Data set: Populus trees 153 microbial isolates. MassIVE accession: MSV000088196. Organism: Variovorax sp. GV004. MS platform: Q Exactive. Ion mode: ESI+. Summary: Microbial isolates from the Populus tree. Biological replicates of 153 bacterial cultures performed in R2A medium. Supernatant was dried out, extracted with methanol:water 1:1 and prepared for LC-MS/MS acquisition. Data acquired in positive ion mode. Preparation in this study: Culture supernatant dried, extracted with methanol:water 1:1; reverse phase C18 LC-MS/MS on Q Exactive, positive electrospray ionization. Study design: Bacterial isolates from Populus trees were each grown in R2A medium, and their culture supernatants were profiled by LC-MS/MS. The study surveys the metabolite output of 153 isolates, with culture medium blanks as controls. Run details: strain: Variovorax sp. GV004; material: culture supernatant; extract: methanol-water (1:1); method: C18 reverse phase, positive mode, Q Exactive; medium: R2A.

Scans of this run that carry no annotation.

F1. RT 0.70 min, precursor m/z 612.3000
Product m/z & RelativeIntensity \\
136.062 & 3 \\
155.082 & 2 \\
156.077 & 3 \\
171.077 & 19 \\
189.087 & 12 \\
268.130 & 10 \\
286.140 & 100 \\
287.144 & 7 \\
343.162 & 4 \\
381.177 & 5 \\
396.224 & 3 \\
456.210 & 55 \\
457.213 & 10 \\
502.242 & 5 \\

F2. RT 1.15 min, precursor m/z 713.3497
Product m/z & RelativeIntensity \\
112.051 & 3 \\
171.113 & 3 \\
238.094 & 5 \\
260.124 & 5 \\
284.124 & 4 \\
317.146 & 3 \\
430.194 & 15 \\
454.230 & 3 \\
525.230 & 4 \\
543.242 & 100 \\
544.245 & 18 \\
600.264 & 12 \\
601.264 & 3 \\
713.349 & 9 \\

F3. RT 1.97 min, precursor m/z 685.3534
Product m/z & RelativeIntensity \\
129.102 & 3 \\
171.077 & 12 \\
228.098 & 7 \\
302.172 & 39 \\
303.176 & 3 \\
341.182 & 3 \\
356.193 & 4 \\
359.193 & 20 \\
398.168 & 8 \\
416.178 & 3 \\
483.257 & 8 \\
511.252 & 9 \\
529.263 & 100 \\
530.266 & 17 \\

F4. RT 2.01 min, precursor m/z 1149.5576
Product m/z & RelativeIntensity \\
301.151 & 22 \\
396.188 & 10 \\
471.221 & 100 \\
472.225 & 12 \\
509.236 & 19 \\
651.349 & 14 \\
661.331 & 6 \\
679.347 & 13 \\
712.326 & 6 \\
809.380 & 44 \\
810.381 & 11 \\
979.449 & 48 \\
980.453 & 10 \\
1149.554 & 9 \\

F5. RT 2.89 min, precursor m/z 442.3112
Product m/z & RelativeIntensity \\
183.149 & 100 \\
184.153 & 23 \\
199.181 & 4 \\
211.144 & 96 \\
212.148 & 25 \\
227.176 & 6 \\
229.155 & 2 \\
231.171 & 28 \\
232.174 & 6 \\
324.229 & 13 \\
325.232 & 5 \\
327.212 & 3 \\
328.214 & 6 \\
330.203 & 3 \\

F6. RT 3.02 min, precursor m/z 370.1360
Product m/z & RelativeIntensity \\
206.191 & 37 \\
207.194 & 3 \\
288.163 & 100 \\
289.166 & 11 \\
370.136 & 19 \\

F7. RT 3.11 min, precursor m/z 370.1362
Product m/z & RelativeIntensity \\
206.191 & 37 \\
207.194 & 3 \\
288.163 & 100 \\
289.167 & 11 \\
370.136 & 19 \\

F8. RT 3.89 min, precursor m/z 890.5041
Product m/z & RelativeIntensity \\
208.206 & 20 \\
209.210 & 2 \\
230.188 & 31 \\
231.192 & 3 \\
290.179 & 6 \\
312.161 & 100 \\
313.164 & 8 \\

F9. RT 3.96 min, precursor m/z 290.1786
Product m/z & RelativeIntensity \\
208.206 & 74 \\
209.209 & 7 \\
290.179 & 100 \\

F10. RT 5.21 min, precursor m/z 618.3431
Product m/z & RelativeIntensity \\
128.963 & 10 \\
155.987 & 10 \\
198.034 & 18 \\
218.024 & 13 \\
224.050 & 9 \\
240.081 & 9 \\
242.060 & 77 \\
243.069 & 28 \\
261.079 & 10 \\
278.082 & 27 \\
285.079 & 34 \\
301.096 & 11 \\
302.081 & 18 \\
303.089 & 100 \\

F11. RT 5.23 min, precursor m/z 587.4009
Product m/z & RelativeIntensity \\
101.008 & 2 \\
119.019 & 11 \\
253.129 & 5 \\
271.140 & 73 \\
272.142 & 10 \\
289.150 & 100 \\
290.152 & 14 \\
294.155 & 2 \\
312.166 & 13 \\
313.168 & 3 \\

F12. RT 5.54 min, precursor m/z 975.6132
Product m/z & RelativeIntensity \\
134.097 & 72 \\
227.176 & 15 \\
245.129 & 29 \\
263.139 & 32 \\
356.219 & 25 \\
358.213 & 58 \\
376.224 & 91 \\
404.219 & 20 \\
461.314 & 32 \\
489.308 & 38 \\
600.341 & 15 \\
618.351 & 100 \\
619.353 & 22 \\
731.435 & 49 \\

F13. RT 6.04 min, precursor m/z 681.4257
Product m/z & RelativeIntensity \\
116.986 & 6 \\
134.997 & 4 \\
211.101 & 11 \\
229.112 & 7 \\
253.112 & 17 \\
271.122 & 14 \\
289.133 & 4 \\
295.122 & 3 \\
313.133 & 100 \\
314.136 & 9 \\
331.143 & 19 \\
347.226 & 6 \\
354.160 & 8 \\
407.248 & 3 \\

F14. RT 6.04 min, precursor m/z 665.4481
Product m/z & RelativeIntensity \\
101.008 & 5 \\
119.019 & 23 \\
189.025 & 8 \\
237.134 & 10 \\
237.147 & 7 \\
255.144 & 9 \\
279.145 & 6 \\
297.155 & 100 \\
298.157 & 18 \\
315.166 & 94 \\
316.168 & 15 \\
338.182 & 20 \\
349.259 & 5 \\
367.270 & 7 \\

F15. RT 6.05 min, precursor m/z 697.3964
Product m/z & RelativeIntensity \\
123.081 & 7 \\
227.073 & 76 \\
228.077 & 10 \\
267.105 & 7 \\
268.076 & 71 \\
268.098 & 8 \\
269.084 & 100 \\
270.088 & 12 \\
286.086 & 8 \\
287.095 & 29 \\
310.111 & 17 \\
311.095 & 11 \\
329.105 & 75 \\
330.109 & 9 \\

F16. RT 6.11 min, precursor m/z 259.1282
Product m/z & RelativeIntensity \\
113.060 & 11 \\
121.101 & 5 \\
123.081 & 7 \\
132.987 & 6 \\
137.096 & 6 \\
154.131 & 6 \\
183.102 & 9 \\
185.081 & 7 \\
194.066 & 7 \\
195.138 & 6 \\
195.968 & 5 \\
196.082 & 12 \\
214.093 & 6 \\
259.129 & 100 \\

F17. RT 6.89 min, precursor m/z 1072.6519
Product m/z & RelativeIntensity \\
147.077 & 10 \\
189.087 & 8 \\
256.227 & 13 \\
284.223 & 47 \\
312.156 & 9 \\
399.250 & 19 \\
456.270 & 15 \\
472.302 & 12 \\
482.287 & 92 \\
483.291 & 11 \\
500.297 & 38 \\
595.371 & 100 \\
596.374 & 18 \\
613.382 & 28 \\

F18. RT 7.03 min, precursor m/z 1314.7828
Product m/z & RelativeIntensity \\
242.150 & 10 \\
256.227 & 12 \\
284.223 & 37 \\
329.182 & 18 \\
399.251 & 20 \\
442.266 & 13 \\
482.287 & 69 \\
483.291 & 12 \\
500.298 & 35 \\
595.371 & 100 \\
596.375 & 10 \\
613.382 & 38 \\
726.469 & 16 \\
795.486 & 11 \\

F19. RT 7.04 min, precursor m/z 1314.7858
Product m/z & RelativeIntensity \\
242.150 & 11 \\
256.228 & 16 \\
284.223 & 45 \\
329.182 & 16 \\
399.249 & 21 \\
442.267 & 18 \\
456.272 & 10 \\
482.287 & 70 \\
500.298 & 35 \\
595.371 & 100 \\
596.374 & 16 \\
613.381 & 36 \\
726.466 & 16 \\
795.489 & 13 \\

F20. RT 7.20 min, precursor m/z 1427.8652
Product m/z & RelativeIntensity \\
242.150 & 8 \\
284.223 & 23 \\
329.183 & 10 \\
355.235 & 9 \\
399.250 & 14 \\
442.267 & 9 \\
482.287 & 55 \\
500.298 & 30 \\
585.386 & 11 \\
595.372 & 100 \\
596.374 & 9 \\
613.382 & 50 \\
726.467 & 22 \\
795.488 & 18 \\

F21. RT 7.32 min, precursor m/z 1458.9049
Product m/z & RelativeIntensity \\
284.222 & 17 \\
355.235 & 9 \\
399.249 & 11 \\
442.267 & 11 \\
482.287 & 44 \\
500.297 & 32 \\
595.371 & 100 \\
596.374 & 9 \\
613.382 & 57 \\
726.466 & 35 \\
795.487 & 27 \\
813.499 & 9 \\
908.573 & 12 \\
1167.725 & 9 \\

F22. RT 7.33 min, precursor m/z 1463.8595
Product m/z & RelativeIntensity \\
230.032 & 2 \\
320.849 & 2 \\
365.335 & 2 \\
414.663 & 2 \\
449.087 & 2 \\
612.578 & 3 \\
615.134 & 2 \\
788.619 & 2 \\
1065.620 & 18 \\
1066.622 & 2 \\
1335.758 & 3 \\
1463.861 & 100 \\

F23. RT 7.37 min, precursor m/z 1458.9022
Product m/z & RelativeIntensity \\
256.228 & 9 \\
284.222 & 18 \\
456.271 & 11 \\
482.287 & 38 \\
500.298 & 27 \\
595.371 & 100 \\
596.377 & 9 \\
613.382 & 64 \\
726.466 & 28 \\
727.471 & 9 \\
795.486 & 21 \\
813.498 & 10 \\
908.569 & 12 \\
1167.721 & 10 \\

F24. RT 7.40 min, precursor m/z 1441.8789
Product m/z & RelativeIntensity \\
242.151 & 12 \\
284.223 & 29 \\
329.183 & 12 \\
355.235 & 10 \\
399.250 & 13 \\
472.304 & 9 \\
482.287 & 61 \\
500.297 & 31 \\
595.371 & 100 \\
596.375 & 11 \\
613.382 & 45 \\
726.466 & 18 \\
795.486 & 13 \\
1167.721 & 10 \\

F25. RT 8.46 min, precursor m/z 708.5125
Product m/z & RelativeIntensity \\
123.042 & 3 \\
123.081 & 3 \\
439.204 & 6 \\
495.267 & 69 \\
496.270 & 10 \\
551.329 & 100 \\
552.333 & 24 \\
607.392 & 63 \\
608.396 & 19 \\
663.455 & 13 \\
664.459 & 6 \\
